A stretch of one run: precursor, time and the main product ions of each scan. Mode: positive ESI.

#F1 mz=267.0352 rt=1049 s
++++ (above 70% of base peak): 73.0473; 91.0578 | +++ (30-70%): 229.0013 | ++ (10-30%): 227.0221; 252.9829; 265.0193; 267.0346 | + (below 10%): 114.0736; 211.0270; 225.0421; 247.0122; 248.9871; 251.0044

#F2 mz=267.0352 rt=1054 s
++++ (above 70% of base peak): 73.0474; 91.0578 | +++ (30-70%): 229.0014 | ++ (10-30%): 227.0224; 252.9831; 265.0196; 267.0348 | + (below 10%): 114.0736; 211.0266; 225.0424; 240.9470; 247.0129; 248.9885; 250.9694; 251.0043

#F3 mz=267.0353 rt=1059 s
++++ (above 70% of base peak): 73.0473; 91.0578 | +++ (30-70%): 229.0013 | ++ (10-30%): 227.0220; 252.9830; 265.0195; 267.0350 | + (below 10%): 114.0733; 211.0270; 225.0426; 240.9468; 247.0131; 248.9878; 251.0049

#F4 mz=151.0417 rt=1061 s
++++ (above 70% of base peak): 95.0860; 100.9359 | +++ (30-70%): 91.0578; 105.0697; 109.0651; 109.1014; 123.0810; 133.0377; 151.0405

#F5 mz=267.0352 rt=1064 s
++++ (above 70% of base peak): 73.0473; 91.0578 | +++ (30-70%): 229.0012 | ++ (10-30%): 227.0223; 252.9829; 265.0196; 267.0346 | + (below 10%): 114.0734; 211.0269; 225.0423; 240.9460; 247.0125; 248.9872; 250.9691; 251.0035

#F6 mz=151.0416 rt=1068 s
++++ (above 70% of base peak): 95.0855; 100.9354; 109.0649; 151.0413 | +++ (30-70%): 67.0550; 73.0474; 79.0547; 90.9568; 95.0337; 105.0699; 123.0807

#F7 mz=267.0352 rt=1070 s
++++ (above 70% of base peak): 73.0474; 91.0578 | +++ (30-70%): 229.0013 | ++ (10-30%): 252.9831; 265.0195; 267.0346 | + (below 10%): 114.0737; 211.0269; 225.0422; 227.0223; 247.0118; 248.9887; 251.0042

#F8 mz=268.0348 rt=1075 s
++++ (above 70% of base peak): 73.0473; 91.0578 | +++ (30-70%): 74.0467; 230.0013; 253.9828 | ++ (10-30%): 71.0051; 74.0507; 92.0563; 228.0222; 229.0001; 252.0053; 266.0196; 268.0357 | + (below 10%): 71.0102; 212.0265; 224.2744; 226.0444; 227.0208; 241.9467; 248.0136; 249.9902; 252.9818

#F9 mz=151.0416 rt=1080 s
++++ (above 70% of base peak): 95.0855; 100.9357; 109.0652; 151.0415 | +++ (30-70%): 66.0685; 75.0441; 81.0704; 105.0698; 121.0649; 123.0801

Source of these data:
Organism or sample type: Synechococcus elongatus
Acquired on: Q Exactive HF
Preparation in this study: Cells extracted with 20% or 80% methanol; analysed by LC-MS/MS on a Q Exactive HF.
Sample: extract: 80% methanol; strain: PCC 7942; genotype: cutA knockout
Study: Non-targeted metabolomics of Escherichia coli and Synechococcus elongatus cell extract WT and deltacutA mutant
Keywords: CutA, PII-like
